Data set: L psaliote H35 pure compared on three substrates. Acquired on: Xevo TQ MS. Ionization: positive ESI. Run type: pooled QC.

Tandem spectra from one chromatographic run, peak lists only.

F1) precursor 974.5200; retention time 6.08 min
376.314,100
377.320,83
272.091,42
331.079,27
250.175,25
378.328,24
580.152,17
251.179,17
226.172,15
361.287,15

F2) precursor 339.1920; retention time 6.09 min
301.077,100
297.076,81
281.052,73
298.083,63
321.228,38
339.189,37
325.076,31
121.100,30
301.091,30
301.182,27

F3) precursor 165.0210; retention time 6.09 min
127.055,100
124.958,44
152.062,41
145.064,33
141.067,26
153.066,22
126.048,22
153.078,15
140.062,11
125.955,10

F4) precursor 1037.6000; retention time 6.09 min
1021.651,100
1022.591,92
1037.592,77
375.298,73
576.151,69
415.031,68
577.174,66
1022.650,61
566.169,58
485.259,58

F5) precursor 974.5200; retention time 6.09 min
377.317,100
376.316,65
468.091,35
331.081,25
974.522,25
957.693,23
956.453,17
247.088,17
598.129,17
375.307,16

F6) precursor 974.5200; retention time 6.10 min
376.314,100
377.310,46
377.332,41
501.186,21
402.128,18
972.662,17
378.321,14
443.106,14
226.170,14
576.348,14

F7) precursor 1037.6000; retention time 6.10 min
1007.624,100
1021.644,84
395.330,55
1022.614,55
490.084,50
1008.643,50
481.304,49
573.303,49
377.306,46
574.296,43

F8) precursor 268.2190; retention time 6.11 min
251.179,100
185.133,73
252.180,72
183.120,51
143.093,40
157.098,40
268.216,35

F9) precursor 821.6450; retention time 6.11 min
447.208,100
284.268,94
804.667,93

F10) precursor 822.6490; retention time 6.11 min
791.503,100

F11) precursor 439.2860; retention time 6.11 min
399.362,100
400.366,28
439.284,8
160.074,8
381.349,7
401.371,6
109.064,4
422.432,4
97.065,3
382.360,3

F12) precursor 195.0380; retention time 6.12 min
138.067,100
179.087,68
167.088,65
169.101,53
180.090,44
181.098,37
165.065,31
141.074,30
157.064,22
154.996,21

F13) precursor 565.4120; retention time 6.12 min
309.185,100
277.161,58
241.161,37
145.102,32
276.268,32
175.076,28
460.947,28
528.479,27
249.161,25
295.169,22

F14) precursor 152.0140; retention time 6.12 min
127.054,100
141.066,78
129.073,76
115.968,74
115.050,64
140.977,56
69.069,32
117.955,26
128.061,26

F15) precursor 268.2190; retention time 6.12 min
158.155,100
249.166,31
211.115,16
197.133,15
225.162,15
251.177,14
193.098,14
185.129,14
226.135,13
228.236,13

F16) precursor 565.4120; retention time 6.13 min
309.185,100
277.158,53
241.158,35
249.129,27
175.077,24
310.183,21
525.316,21
249.166,19
145.103,19
276.265,18

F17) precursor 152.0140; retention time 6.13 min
115.053,100
114.048,62
129.069,46
141.074,44
145.066,31
114.040,30
127.057,24

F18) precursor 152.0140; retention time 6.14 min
115.053,100
96.091,62
129.068,60
128.066,57
131.089,44
115.971,42
117.957,36
107.090,34
150.040,30
127.054,28

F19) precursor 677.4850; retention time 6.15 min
677.480,100
676.429,2
676.484,2
676.555,1
677.575,1
677.401,1

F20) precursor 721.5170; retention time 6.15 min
721.506,100
606.345,1
330.136,1

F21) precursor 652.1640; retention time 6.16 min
652.163,100
521.070,26
591.147,17
609.155,12
522.072,6
538.094,5
592.146,5
610.162,5
503.066,2
634.133,2

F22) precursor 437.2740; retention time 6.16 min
399.363,100
189.092,13
381.348,8
407.294,6
419.291,6
423.442,5
351.269,4
421.307,4
295.170,3
423.289,3

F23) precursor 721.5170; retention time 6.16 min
721.507,100
606.358,1
703.628,1
703.603,1
337.158,1

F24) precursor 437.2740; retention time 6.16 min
399.362,100
189.088,11
422.434,11
437.274,9
407.297,7
421.316,6
400.368,5
381.349,5
263.140,5
419.291,4

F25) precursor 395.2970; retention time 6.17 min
377.320,100
311.237,48
293.227,36
378.322,32
307.242,18
325.252,15
251.178,14
269.225,14
312.239,12
335.273,10

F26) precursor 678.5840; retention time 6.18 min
678.582,100
677.481,37
678.483,18
678.790,1
678.656,1
677.575,1

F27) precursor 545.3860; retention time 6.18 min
276.269,100
194.191,9
294.278,7
340.286,6
259.241,5

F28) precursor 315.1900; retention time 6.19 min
193.124,100
215.863,77
213.119,64
223.106,63
215.142,59
299.201,58
255.174,55
122.109,55
175.075,55
290.156,54

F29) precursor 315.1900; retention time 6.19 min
315.190,100
215.858,96
165.089,89
245.135,85
190.093,61
290.155,56
299.259,53
198.985,52
171.118,51
194.106,50

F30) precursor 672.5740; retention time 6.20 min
672.572,100
672.791,1
672.652,1

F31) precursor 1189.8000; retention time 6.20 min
575.301,100
803.436,79
989.565,26
1189.799,22
1129.691,21
576.306,20
990.562,17
637.388,16
985.588,16
1187.694,15

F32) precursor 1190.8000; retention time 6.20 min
575.304,100
803.437,73
989.561,31
637.390,30
804.445,26
1129.684,20
576.307,19
1130.689,15
805.507,13
985.555,10

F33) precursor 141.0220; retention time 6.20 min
115.054,100
128.063,90
103.956,25
129.067,24
103.055,13
117.067,11

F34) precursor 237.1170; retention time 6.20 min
181.101,100
195.116,87
222.140,27
209.134,24
182.105,19
183.116,18
221.131,18
223.145,11
167.087,10
169.101,9

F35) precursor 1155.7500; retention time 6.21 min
989.574,100
575.301,84
803.436,60
1097.650,37
605.371,25
987.543,24
805.387,22
953.550,21
602.455,20
585.377,18

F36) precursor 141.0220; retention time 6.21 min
128.062,100
115.056,96
129.064,33
116.056,29
117.073,12
103.958,11

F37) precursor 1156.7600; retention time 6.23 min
516.141,100
123.117,91
377.316,60
157.048,57
427.285,52
253.193,51
376.309,50
616.459,49
929.994,49
565.169,46

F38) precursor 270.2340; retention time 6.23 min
185.131,100
201.165,63
158.154,43
253.192,39
157.101,38
186.138,36
93.069,35
145.100,33
147.120,32
211.143,32

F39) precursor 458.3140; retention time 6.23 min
425.304,100
407.294,45
426.307,42
408.297,16
283.170,13
397.310,11
315.230,11
369.277,10
427.308,7
439.325,7

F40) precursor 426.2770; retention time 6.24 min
407.295,100
408.297,34
283.173,20
265.158,16
369.283,16
389.282,9
165.090,9
409.290,9
379.297,8
284.171,8

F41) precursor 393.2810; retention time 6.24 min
375.303,100
376.308,69
291.208,43
269.190,41
309.224,40
377.318,36
267.171,35
268.183,32
365.322,30
293.225,27

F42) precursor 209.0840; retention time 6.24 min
179.086,100
194.110,87
181.098,76
196.124,69
193.101,56
169.102,50
167.087,44
183.120,35
155.088,34
195.117,32

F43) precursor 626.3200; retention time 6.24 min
133.088,100
361.074,95
355.081,94
597.310,76
89.063,76
353.149,60
586.455,60
335.052,58
349.239,56
415.262,53

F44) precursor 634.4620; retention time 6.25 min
634.461,100
268.170,5
258.148,3
286.178,2
145.104,2
250.160,1
277.154,1
353.237,1
616.449,1
181.101,1

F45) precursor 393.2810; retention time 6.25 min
309.220,100
375.308,95
393.278,67
293.222,48
269.187,45
268.189,43
251.178,38
291.209,34
268.172,33
267.177,33

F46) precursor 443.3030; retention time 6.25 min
397.311,100
425.303,76
426.314,48
427.318,46
398.311,25
155.011,18
395.290,17
410.305,14
173.135,13
355.222,12

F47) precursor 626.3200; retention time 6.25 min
415.257,100
317.209,90
611.454,90
585.429,72
626.320,66
89.061,63
318.235,62
149.136,60
133.083,56
561.388,56

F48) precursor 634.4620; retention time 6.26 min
634.458,100
592.445,4
533.324,3
157.100,3
262.151,2
603.374,2
261.084,2
291.203,2
249.126,2
617.472,2

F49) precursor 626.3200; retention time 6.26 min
415.254,100
133.082,75
586.382,67
89.064,50
597.313,49
585.382,46
261.132,44
415.265,44
318.308,36
608.565,36

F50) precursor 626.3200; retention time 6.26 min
626.327,100
261.137,98
596.343,94
498.345,93
611.010,90
225.165,88
465.316,86
412.183,85
597.408,85
506.254,84

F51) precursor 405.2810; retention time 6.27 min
373.287,100
391.301,97
405.275,90
247.147,58
215.141,56
229.160,53
225.125,53
249.162,50
389.283,49
279.176,40

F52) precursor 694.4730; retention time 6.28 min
694.464,100
375.295,13
692.601,8
375.313,7
305.147,4
362.107,3
296.172,2
565.113,2
676.449,2
502.328,2

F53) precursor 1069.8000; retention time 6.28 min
760.608,100
969.674,52
761.605,51
694.178,35
970.681,34
734.592,30
498.375,14
762.603,9
695.171,9
735.595,8

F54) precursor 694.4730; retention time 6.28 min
694.466,100
375.306,60
692.613,13
692.591,10
679.444,9
637.513,8
677.442,8
287.141,8
678.427,7
635.334,7

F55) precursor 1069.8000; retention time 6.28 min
760.610,100
761.613,46
969.679,34
734.593,31
970.680,24
498.379,20
694.162,15
355.068,10
759.316,9
735.593,8

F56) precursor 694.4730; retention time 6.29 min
375.307,100
694.463,98
375.288,41
692.596,38
305.145,29
679.437,17
287.139,15
550.239,12
528.269,11
545.378,11

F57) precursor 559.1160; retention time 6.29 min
512.333,100
279.177,54
542.345,34
513.339,33
183.079,32
223.107,28
276.265,25
266.103,23
131.049,22
524.340,22

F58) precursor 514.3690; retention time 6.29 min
460.357,100
478.367,76
461.361,55
479.368,29
462.366,12
496.379,11
432.363,6
480.370,4
497.382,4
443.350,3

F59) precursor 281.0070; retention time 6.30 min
202.051,100
175.078,73
253.164,60
263.140,42
237.167,42
224.118,41
201.044,41
235.143,38
184.079,38
158.069,36

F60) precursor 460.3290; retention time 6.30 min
441.312,100
442.316,47
275.174,26
431.327,19
403.243,17
442.357,15
432.329,9
443.339,8
443.310,8
443.358,6
